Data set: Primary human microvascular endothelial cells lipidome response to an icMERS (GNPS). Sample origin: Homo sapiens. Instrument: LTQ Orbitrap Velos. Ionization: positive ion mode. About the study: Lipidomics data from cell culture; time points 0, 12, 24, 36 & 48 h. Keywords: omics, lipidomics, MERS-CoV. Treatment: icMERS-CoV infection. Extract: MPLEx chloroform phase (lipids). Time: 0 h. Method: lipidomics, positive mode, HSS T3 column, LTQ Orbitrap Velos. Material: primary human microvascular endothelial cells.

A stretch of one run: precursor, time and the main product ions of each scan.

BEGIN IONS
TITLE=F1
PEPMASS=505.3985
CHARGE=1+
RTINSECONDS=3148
487.476 100
475.435 27
449.428 18
392.473 13
469.518 8
488.554 8
298.323 8
447.402 6
123.126 5
445.408 5
END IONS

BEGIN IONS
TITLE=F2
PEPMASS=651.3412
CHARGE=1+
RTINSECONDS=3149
634.158 100
295.242 59
321.983 28
277.242 6
595.475 4
632.420 3
END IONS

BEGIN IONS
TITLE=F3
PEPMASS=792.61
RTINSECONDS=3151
607.578 100
734.565 27
606.654 18
184.025 15
605.574 14
651.546 14
733.520 8
END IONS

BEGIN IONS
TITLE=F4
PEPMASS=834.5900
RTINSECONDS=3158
184.042 100
309.251 23
185.007 22
649.542 18
227.182 13
186.110 7
816.812 4
747.624 3
END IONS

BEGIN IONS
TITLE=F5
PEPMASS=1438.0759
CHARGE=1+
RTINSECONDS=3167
732.648 100
706.633 68
915.705 40
705.697 27
733.637 18
916.727 17
746.648 12
720.654 9
1379.212 4
889.810 3
END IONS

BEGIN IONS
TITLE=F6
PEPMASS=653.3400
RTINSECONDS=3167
636.329 100
295.356 37
324.037 28
597.442 23
635.286 22
297.337 13
323.161 12
322.084 11
341.341 10
369.355 9
END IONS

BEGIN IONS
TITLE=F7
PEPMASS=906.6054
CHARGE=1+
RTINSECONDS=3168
888.750 100
309.320 82
872.921 35
310.251 22
889.632 17
870.751 16
326.355 14
227.211 12
876.911 12
848.889 10
END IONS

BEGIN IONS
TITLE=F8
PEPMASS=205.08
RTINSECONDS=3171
149.120 100
135.087 12
163.169 9
164.046 7
END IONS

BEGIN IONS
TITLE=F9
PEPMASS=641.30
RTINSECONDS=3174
624.261 100
267.250 56
340.031 23
623.016 7
249.249 4
END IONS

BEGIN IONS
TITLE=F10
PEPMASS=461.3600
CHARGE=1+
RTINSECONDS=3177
289.126 100
303.162 82
141.101 76
155.124 59
99.066 41
307.176 37
85.097 36
321.190 30
443.470 26
148.999 15
END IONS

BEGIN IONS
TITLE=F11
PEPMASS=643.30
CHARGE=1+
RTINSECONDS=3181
626.277 100
267.311 37
625.531 33
342.120 13
269.311 11
268.281 9
339.994 8
341.177 6
587.674 3
END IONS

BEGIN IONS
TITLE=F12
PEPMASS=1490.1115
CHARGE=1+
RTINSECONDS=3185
758.665 100
732.637 90
772.674 15
746.656 13
941.752 6
915.694 5
1431.084 5
END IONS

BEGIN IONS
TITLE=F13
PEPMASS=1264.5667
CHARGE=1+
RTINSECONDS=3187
309.316 100
310.367 42
307.167 35
783.838 31
782.800 29
1247.705 20
311.305 16
1247.024 9
1049.916 8
898.768 7
END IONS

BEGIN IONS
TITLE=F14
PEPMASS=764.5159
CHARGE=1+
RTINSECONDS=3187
184.073 100
283.263 28
227.200 26
255.232 22
125.000 7
95.085 7
91.054 6
131.085 5
119.085 5
623.502 5
END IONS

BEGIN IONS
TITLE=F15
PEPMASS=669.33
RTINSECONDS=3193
545.534 100
652.413 96
651.673 77
295.335 67
544.625 52
255.235 28
613.500 25
650.797 24
340.070 19
256.253 11
END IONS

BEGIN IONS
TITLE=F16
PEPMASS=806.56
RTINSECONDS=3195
184.068 100
746.555 55
747.572 33
622.574 7
623.583 5
745.486 4
621.614 4
END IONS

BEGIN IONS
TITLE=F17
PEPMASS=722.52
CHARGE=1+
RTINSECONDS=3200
364.289 100
184.039 59
362.273 47
359.267 27
704.565 24
185.094 14
361.349 13
598.506 6
186.136 6
581.569 4
END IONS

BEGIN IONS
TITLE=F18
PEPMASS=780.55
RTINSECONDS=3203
146.981 100
597.484 65
575.502 48
184.073 29
721.476 9
439.221 4
467.252 3
END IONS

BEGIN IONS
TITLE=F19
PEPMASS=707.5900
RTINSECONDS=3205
184.057 100
185.062 26
309.335 17
661.486 14
186.093 7
END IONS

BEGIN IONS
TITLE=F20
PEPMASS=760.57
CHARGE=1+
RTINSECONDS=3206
184.101 100
185.070 27
186.063 11
END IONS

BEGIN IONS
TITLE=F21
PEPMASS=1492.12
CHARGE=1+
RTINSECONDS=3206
759.601 100
733.609 94
758.620 60
760.598 59
732.594 59
734.592 48
773.662 14
747.634 14
1433.103 9
774.638 8
END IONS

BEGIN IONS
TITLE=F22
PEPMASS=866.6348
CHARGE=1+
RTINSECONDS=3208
681.633 100
808.663 15
184.050 14
735.701 8
680.643 5
734.743 4
848.778 3
END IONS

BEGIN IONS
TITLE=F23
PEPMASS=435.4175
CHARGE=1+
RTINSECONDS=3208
109.101 100
137.132 93
123.116 85
95.085 81
151.148 36
97.101 30
113.059 29
111.116 26
183.138 26
165.164 23
END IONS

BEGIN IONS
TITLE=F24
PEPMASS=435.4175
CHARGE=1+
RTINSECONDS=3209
417.445 100
351.352 24
337.383 18
309.302 18
295.250 17
323.333 17
281.288 14
365.390 14
399.451 12
267.259 11
END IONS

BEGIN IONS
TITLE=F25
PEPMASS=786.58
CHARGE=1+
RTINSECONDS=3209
184.073 100
185.077 22
186.077 11
125.000 3
END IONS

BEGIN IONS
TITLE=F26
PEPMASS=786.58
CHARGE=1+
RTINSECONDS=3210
184.062 100
185.055 22
186.051 10
743.520 5
645.543 4
END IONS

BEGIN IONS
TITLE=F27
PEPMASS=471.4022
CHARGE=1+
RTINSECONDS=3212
359.256 100
134.959 39
247.061 33
201.033 5
89.000 4
END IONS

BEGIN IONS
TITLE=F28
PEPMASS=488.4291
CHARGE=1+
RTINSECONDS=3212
471.383 100
470.392 88
432.378 20
472.032 11
366.424 7
149.146 6
456.291 5
204.177 5
146.151 5
446.932 4
END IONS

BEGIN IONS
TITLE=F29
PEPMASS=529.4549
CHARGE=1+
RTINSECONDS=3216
412.485 100
511.621 66
512.543 24
473.474 13
510.926 8
220.184 6
413.124 5
221.213 4
493.572 4
172.112 3
END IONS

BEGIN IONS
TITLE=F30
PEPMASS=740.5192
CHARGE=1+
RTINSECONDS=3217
184.073 100
599.502 82
313.273 80
95.085 17
203.179 14
119.085 11
109.101 9
91.054 9
330.279 9
239.236 8
END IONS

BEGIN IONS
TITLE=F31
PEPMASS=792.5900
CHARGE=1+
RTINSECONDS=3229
651.583 100
184.069 50
607.638 43
650.661 24
606.657 8
649.607 7
605.637 6
END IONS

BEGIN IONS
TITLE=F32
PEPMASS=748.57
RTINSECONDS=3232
184.073 100
185.076 24
186.077 10
124.999 4
END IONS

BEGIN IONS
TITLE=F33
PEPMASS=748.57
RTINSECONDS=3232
184.067 100
390.306 83
388.285 50
185.064 27
730.696 24
359.301 22
362.327 14
563.681 12
361.360 10
186.159 8
END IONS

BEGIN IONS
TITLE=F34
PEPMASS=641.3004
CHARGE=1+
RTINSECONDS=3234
624.227 100
267.256 46
340.017 20
622.885 7
END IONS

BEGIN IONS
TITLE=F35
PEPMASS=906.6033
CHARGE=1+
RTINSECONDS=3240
888.728 100
846.590 65
889.815 37
877.233 32
309.299 29
847.714 25
871.688 24
887.460 21
855.878 20
872.851 20
END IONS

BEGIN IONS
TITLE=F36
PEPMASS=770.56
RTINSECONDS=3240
184.034 100
629.583 16
711.481 11
710.539 9
753.119 3
END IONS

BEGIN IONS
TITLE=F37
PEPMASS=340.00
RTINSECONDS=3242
130.991 100
340.004 93
276.042 77
196.983 17
91.008 9
218.985 8
105.024 8
121.019 8
230.020 7
104.016 4
END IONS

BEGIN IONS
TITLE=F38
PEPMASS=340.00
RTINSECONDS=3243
276.018 100
322.340 34
104.101 17
263.103 16
218.951 14
321.365 13
131.064 7
197.035 7
265.259 6
312.028 5
END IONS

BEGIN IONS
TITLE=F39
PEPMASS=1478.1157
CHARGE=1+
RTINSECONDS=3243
758.605 100
720.574 88
746.619 29
732.552 26
772.626 13
734.619 13
693.601 10
785.654 8
1419.140 8
941.728 6
END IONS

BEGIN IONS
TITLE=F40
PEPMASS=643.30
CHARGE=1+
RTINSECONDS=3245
626.293 100
267.234 36
625.129 12
342.046 10
341.061 8
340.149 6
END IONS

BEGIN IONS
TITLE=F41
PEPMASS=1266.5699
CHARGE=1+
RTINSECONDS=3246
785.750 100
309.382 81
784.768 64
1250.087 56
1248.315 50
1068.067 48
720.625 47
1249.153 33
733.950 29
901.874 29
END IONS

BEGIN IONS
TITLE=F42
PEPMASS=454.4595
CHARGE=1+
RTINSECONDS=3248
419.470 100
437.488 39
436.482 20
401.446 9
123.058 9
167.170 8
424.494 4
398.362 4
END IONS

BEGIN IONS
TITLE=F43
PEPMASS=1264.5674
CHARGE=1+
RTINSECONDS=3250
1228.768 100
1061.577 73
1251.967 45
416.190 42
574.680 41
726.694 40
1246.864 40
354.310 27
1048.953 24
1181.817 24
END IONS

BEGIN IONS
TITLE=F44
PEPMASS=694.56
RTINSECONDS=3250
184.073 100
185.076 27
186.077 12
694.561 6
END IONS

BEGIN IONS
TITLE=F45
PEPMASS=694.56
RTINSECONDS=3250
184.076 100
185.036 27
186.049 10
END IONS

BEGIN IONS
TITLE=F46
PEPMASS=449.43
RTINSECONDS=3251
431.444 100
365.319 33
309.271 32
323.305 30
281.249 29
267.229 27
295.246 24
253.197 21
351.326 20
239.207 20
END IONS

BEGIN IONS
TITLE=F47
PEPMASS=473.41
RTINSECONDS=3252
361.283 100
360.362 70
134.991 43
417.327 29
248.167 22
342.401 20
455.471 18
132.107 17
249.131 17
247.132 17
END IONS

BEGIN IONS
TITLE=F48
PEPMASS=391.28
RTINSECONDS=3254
149.002 100
279.141 97
113.116 33
167.089 23
373.385 22
261.080 18
374.108 4
163.179 3
205.247 3
END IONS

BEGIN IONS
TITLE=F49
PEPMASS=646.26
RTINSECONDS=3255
646.257 100
109.101 9
303.747 6
298.337 4
508.280 4
155.006 4
425.724 4
556.638 4
494.292 4
461.395 4
END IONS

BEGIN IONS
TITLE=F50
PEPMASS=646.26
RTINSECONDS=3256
628.578 100
627.732 41
629.414 19
590.596 15
601.547 11
614.493 10
600.766 9
587.487 9
548.576 8
516.246 7
END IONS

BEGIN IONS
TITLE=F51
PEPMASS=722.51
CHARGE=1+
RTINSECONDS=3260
184.073 100
185.077 21
359.257 18
364.260 8
186.077 8
266.283 5
284.266 5
283.262 4
227.200 4
228.203 3
END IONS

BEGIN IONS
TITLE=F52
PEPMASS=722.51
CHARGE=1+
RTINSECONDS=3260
364.287 100
359.274 30
704.544 18
184.050 12
581.524 3
END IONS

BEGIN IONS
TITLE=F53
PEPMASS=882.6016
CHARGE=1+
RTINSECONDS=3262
864.777 100
822.799 45
848.745 33
823.837 24
847.749 17
697.794 16
184.115 16
504.444 13
601.515 11
308.234 10
END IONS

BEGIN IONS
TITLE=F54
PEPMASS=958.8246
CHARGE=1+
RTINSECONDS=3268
940.773 100
941.656 34
923.885 25
898.677 18
692.557 17
605.766 16
926.705 15
609.626 14
307.284 13
351.345 13
END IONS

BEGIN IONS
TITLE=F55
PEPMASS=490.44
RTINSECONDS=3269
472.457 100
252.267 81
473.487 74
109.100 67
324.369 55
215.239 54
206.020 52
168.008 52
145.190 51
105.089 46
END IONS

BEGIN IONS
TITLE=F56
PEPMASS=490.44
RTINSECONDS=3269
472.513 100
473.448 77
252.311 14
434.269 14
224.155 12
462.493 12
432.492 10
324.358 9
460.406 9
430.496 9
END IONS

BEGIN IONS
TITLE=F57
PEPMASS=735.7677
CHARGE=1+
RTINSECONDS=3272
184.073 100
369.391 55
368.388 54
185.077 5
124.999 5
186.077 4
END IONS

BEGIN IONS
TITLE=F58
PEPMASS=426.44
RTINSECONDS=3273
408.437 100
261.090 62
329.117 61
409.428 53
247.081 47
396.456 45
178.956 41
263.090 19
370.446 18
356.425 17
END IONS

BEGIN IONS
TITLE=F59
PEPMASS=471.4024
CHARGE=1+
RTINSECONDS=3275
359.233 100
134.998 38
247.087 28
201.173 4
113.126 4
89.054 4
END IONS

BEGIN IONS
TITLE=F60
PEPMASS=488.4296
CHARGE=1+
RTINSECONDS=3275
471.345 100
362.396 10
432.323 7
236.260 5
354.669 4
233.275 4
363.342 4
END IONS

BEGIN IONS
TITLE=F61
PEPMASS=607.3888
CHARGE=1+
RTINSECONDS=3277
551.369 100
495.312 10
END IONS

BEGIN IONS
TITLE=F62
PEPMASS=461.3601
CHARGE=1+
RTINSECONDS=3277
289.071 100
303.112 80
141.122 77
155.095 63
99.109 42
307.181 41
85.092 40
321.157 35
443.427 32
149.026 14
END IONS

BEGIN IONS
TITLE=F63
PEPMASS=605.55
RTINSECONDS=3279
605.549 100
95.085 14
265.252 12
109.101 10
97.101 8
135.117 6
123.117 6
267.268 6
121.101 5
111.117 5
END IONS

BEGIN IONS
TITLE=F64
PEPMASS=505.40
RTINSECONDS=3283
487.521 100
449.488 14
488.542 11
486.712 7
469.524 6
123.133 6
447.465 5
221.201 5
151.193 5
445.426 4
END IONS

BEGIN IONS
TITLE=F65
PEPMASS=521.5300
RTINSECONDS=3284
503.458 100
521.538 49
193.179 35
151.117 34
485.504 29
123.097 21
137.103 19
165.153 19
125.148 18
109.044 16
END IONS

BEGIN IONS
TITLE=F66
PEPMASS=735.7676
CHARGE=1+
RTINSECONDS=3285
368.388 100
184.073 82
185.076 12
END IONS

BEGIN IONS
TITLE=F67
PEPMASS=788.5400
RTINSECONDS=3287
603.568 100
647.530 13
745.480 13
729.619 10
184.058 7
END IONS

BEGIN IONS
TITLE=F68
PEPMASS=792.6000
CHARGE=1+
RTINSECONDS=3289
651.577 100
607.621 35
184.107 27
606.655 7
605.664 5
END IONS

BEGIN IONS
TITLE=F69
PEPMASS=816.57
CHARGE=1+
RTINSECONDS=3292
631.657 100
675.633 39
184.054 17
630.854 5
END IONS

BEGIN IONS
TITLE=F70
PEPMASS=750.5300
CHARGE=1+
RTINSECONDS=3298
365.290 100
364.303 80
366.262 49
732.598 40
386.265 38
387.278 29
385.293 20
609.558 17
390.297 8
393.348 7
END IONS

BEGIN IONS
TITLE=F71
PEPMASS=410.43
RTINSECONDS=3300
340.431 100
392.448 19
END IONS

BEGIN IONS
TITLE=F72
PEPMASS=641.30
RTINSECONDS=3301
624.062 100
585.360 83
309.313 53
267.243 33
622.796 17
339.964 16
584.493 15
529.292 7
594.586 3
583.721 3
END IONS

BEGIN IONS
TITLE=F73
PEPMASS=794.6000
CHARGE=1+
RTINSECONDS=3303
184.050 100
735.488 63
653.549 58
185.008 16
611.501 9
652.681 8
186.011 5
651.593 4
END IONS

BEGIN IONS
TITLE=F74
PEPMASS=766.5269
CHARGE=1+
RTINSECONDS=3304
184.073 100
625.518 16
339.289 14
END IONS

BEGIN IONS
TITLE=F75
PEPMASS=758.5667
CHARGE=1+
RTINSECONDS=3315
184.059 100
698.571 20
699.544 11
END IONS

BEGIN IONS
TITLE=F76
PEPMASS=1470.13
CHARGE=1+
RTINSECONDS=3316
735.645 100
734.674 64
736.599 55
749.642 14
750.623 9
748.656 9
918.684 6
1411.074 6
919.740 4
917.665 3
END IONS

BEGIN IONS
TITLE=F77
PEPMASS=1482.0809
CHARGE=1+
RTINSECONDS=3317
748.677 100
735.697 87
736.704 87
747.691 86
746.654 52
749.727 46
737.733 39
767.674 39
734.670 37
766.759 30
END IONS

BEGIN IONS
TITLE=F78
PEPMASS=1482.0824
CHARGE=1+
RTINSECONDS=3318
747.617 100
735.603 89
748.616 69
734.585 63
746.617 60
736.621 53
766.603 23
761.682 18
749.584 18
716.667 17
END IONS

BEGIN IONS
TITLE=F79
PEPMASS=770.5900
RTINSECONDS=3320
184.066 100
727.561 38
185.060 25
186.058 9
629.611 7
647.604 3
END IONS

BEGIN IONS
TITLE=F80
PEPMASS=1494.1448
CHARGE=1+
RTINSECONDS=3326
760.627 100
734.640 92
774.649 15
748.646 14
943.730 6
1435.085 5
917.773 5
END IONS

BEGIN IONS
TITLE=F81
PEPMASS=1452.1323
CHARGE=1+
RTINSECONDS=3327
718.607 100
734.592 69
748.585 14
732.635 11
917.637 9
717.835 8
735.602 6
1393.069 4
716.643 4
901.684 3
END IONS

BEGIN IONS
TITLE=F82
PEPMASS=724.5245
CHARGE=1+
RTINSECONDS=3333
364.239 100
361.341 31
706.536 15
583.487 3
END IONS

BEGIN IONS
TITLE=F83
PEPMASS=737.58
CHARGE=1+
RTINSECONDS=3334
184.073 100
185.077 37
186.077 28
187.081 4
124.999 3
END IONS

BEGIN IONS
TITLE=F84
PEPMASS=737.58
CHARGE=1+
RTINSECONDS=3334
184.084 100
185.040 41
186.060 30
187.145 4
END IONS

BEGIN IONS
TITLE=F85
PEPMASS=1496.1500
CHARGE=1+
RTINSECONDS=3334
761.665 100
735.650 86
734.679 56
760.665 55
762.643 53
736.604 46
749.663 14
775.697 14
1437.132 9
776.706 8
END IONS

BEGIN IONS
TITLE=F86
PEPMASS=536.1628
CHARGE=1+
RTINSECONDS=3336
281.050 100
299.061 66
415.036 51
149.044 45
344.976 16
147.065 15
341.017 15
221.084 14
326.965 13
223.063 11
END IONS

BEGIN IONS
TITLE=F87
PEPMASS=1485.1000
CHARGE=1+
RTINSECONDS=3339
718.688 100
769.617 62
719.751 62
768.737 58
780.818 35
767.631 33
716.722 31
766.701 30
1426.012 26
1118.341 24
END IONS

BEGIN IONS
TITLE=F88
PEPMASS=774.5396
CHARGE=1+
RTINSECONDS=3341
385.273 100
184.073 76
390.276 24
185.077 14
292.299 12
198.089 10
119.085 7
93.069 7
131.085 6
91.054 6
END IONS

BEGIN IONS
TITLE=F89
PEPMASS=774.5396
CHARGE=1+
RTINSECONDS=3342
390.306 100
385.321 31
756.625 15
184.066 6
633.605 4
391.021 3
END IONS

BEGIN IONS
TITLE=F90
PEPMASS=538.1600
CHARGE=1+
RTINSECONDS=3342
283.048 100
417.035 91
281.051 85
149.045 76
301.059 63
299.061 55
282.051 41
300.061 26
147.065 24
343.015 21
END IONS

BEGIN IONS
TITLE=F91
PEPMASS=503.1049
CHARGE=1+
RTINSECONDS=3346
149.044 100
281.050 90
299.061 62
344.976 43
147.065 37
326.965 35
415.036 29
221.084 26
341.017 20
359.028 12
END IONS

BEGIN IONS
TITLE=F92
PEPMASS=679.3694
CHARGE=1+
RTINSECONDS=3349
323.353 100
662.404 96
322.028 41
661.574 21
305.276 19
623.377 18
660.440 4
END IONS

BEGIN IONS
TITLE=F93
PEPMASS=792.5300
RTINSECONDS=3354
651.571 100
184.034 21
607.626 11
END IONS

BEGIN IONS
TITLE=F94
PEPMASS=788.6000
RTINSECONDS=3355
184.048 100
185.058 23
603.574 17
186.063 8
END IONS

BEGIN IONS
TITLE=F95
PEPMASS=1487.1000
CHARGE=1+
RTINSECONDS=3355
719.743 100
768.747 83
769.748 79
718.816 69
783.825 39
782.854 34
1428.318 16
902.764 15
732.640 14
884.955 13
END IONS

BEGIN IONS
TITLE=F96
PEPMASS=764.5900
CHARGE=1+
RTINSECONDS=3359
184.073 100
186.077 48
185.077 42
187.081 10
124.999 4
END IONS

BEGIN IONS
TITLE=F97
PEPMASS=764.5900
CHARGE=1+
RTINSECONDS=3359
184.045 100
186.035 59
185.063 47
187.046 13
END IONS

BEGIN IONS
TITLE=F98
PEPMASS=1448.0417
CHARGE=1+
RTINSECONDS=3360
724.494 100
364.259 22
946.704 21
583.552 11
361.233 8
706.624 5
END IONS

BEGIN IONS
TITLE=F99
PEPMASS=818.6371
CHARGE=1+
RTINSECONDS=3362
677.648 100
184.042 99
633.693 63
759.654 13
760.765 11
552.475 7
632.778 5
631.693 4
758.597 4
END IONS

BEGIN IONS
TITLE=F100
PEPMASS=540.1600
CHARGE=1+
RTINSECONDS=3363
283.048 100
149.044 68
301.058 67
151.041 53
285.045 39
284.049 35
282.051 32
281.050 27
303.056 27
147.065 25
END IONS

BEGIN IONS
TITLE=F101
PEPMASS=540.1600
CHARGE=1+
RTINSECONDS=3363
523.080 100
507.146 31
283.066 8
END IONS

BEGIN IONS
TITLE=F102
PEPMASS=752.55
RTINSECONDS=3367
391.295 100
365.302 79
734.618 76
364.296 67
390.348 66
392.293 60
388.338 38
611.598 38
366.299 35
389.349 31
END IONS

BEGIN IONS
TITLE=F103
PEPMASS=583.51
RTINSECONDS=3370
279.266 100
527.342 87
565.494 44
491.463 20
269.176 20
285.203 13
566.531 11
203.159 9
277.265 9
471.322 7
END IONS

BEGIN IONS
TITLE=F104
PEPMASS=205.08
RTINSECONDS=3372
194.994 100
135.115 70
205.084 65
192.981 60
194.977 51
179.003 48
155.836 45
123.083 41
120.022 39
END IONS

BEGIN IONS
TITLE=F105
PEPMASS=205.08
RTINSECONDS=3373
149.039 100
195.093 13
187.188 12
194.213 8
163.997 6
188.202 4
END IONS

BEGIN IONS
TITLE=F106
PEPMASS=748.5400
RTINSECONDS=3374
184.095 100
364.277 68
385.295 26
730.599 11
704.591 8
705.581 5
END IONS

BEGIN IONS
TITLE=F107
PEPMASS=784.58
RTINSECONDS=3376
184.044 100
724.540 95
725.519 47
600.580 14
723.698 11
601.503 6
END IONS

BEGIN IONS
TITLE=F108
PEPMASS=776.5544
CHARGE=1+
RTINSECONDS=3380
390.264 100
635.565 42
387.312 34
758.593 16
391.262 6
591.566 5
392.277 3
END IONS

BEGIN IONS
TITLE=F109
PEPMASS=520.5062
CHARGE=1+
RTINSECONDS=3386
264.300 100
502.491 89
490.504 15
282.281 9
256.306 4
264.922 3
END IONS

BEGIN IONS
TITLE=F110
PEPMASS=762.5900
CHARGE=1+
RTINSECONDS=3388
184.087 100
185.069 29
186.091 12
END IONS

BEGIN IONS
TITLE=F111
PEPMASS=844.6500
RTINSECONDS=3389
659.694 100
786.715 28
184.068 10
703.666 10
658.740 5
785.645 4
END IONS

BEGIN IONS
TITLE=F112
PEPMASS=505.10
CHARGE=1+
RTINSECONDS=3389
283.054 100
281.052 77
417.158 50
282.059 47
487.545 40
301.142 22
343.130 18
221.161 16
445.411 14
299.038 14
END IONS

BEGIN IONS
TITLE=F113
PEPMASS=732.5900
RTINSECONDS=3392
184.060 100
292.268 12
266.259 10
591.554 4
577.564 4
END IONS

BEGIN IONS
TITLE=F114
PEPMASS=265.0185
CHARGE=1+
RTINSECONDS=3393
265.019 100
248.988 1
END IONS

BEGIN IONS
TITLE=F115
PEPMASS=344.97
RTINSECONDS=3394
327.215 100
299.277 79
219.247 73
285.293 64
221.202 60
328.176 52
179.210 43
157.178 31
329.932 30
95.054 24
END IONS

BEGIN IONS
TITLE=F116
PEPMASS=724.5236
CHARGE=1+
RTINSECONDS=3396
364.257 100
361.301 29
706.569 16
END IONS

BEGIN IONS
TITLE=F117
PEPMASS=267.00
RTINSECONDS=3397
266.284 100
267.016 35
266.019 27
267.287 19
267.211 1
END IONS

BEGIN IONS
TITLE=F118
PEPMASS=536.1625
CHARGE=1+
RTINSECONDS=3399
281.050 100
299.061 66
415.035 48
149.044 45
147.065 17
344.975 15
341.017 14
221.084 13
326.965 13
223.063 11
END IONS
